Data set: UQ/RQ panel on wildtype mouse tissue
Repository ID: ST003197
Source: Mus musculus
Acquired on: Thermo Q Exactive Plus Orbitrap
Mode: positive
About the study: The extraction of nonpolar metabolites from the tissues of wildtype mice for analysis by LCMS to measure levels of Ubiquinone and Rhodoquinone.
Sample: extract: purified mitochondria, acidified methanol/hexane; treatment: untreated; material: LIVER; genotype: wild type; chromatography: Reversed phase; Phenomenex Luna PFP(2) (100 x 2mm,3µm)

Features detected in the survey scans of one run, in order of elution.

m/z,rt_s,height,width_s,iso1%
656.5,498,1.5e4,4,-
700.6,498,1.4e4,1,-
667.6,498,1.2e4,1,-
612.6,498,7.1e4,3,41
628.5,498,4.1e4,3,-
658.5,498,2.4e4,3,-
630.6,498,2.1e4,7,-
697.7,498,1.9e4,1,-
645.5,498,1.9e4,8,-
610.6,498,3.9e4,1,-
640.6,498,2.7e4,1,-
841.7,498,2.1e4,3,65
703.5,498,1.4e4,4,-
631.6,499,3.3e4,1,-
600.5,499,2.6e4,1,-
926.8,499,7.9e4,12,-
668.6,499,5.3e4,9,49
688.5,499,3.2e4,2,-
611.6,499,1.9e4,5,-
903.7,499,1.5e4,7,-
704.5,499,2.0e4,89,-
610.2,499,1.8e4,2,-
612.6,499,5.6e4,2,-
604.5,499,4.0e4,2,-
927.8,500,4.1e4,12,-
783.7,500,2.7e4,1,-
915.7,500,2.2e4,1,-
970.7,500,1.7e4,18,-
641.6,500,1.4e4,8,-
968.7,500,2.1e4,16,-
681.5,500,6.0e4,4,-
696.7,500,3.9e4,10,-
672.5,500,3.2e4,3,-
610.6,500,4.0e4,3,-
702.5,500,1.8e4,1,-
610.3,500,1.6e4,1,-
628.5,500,3.6e4,1,-
766.5,500,3.2e4,1,-
688.5,500,2.6e4,1,-
659.5,500,1.7e4,8,-
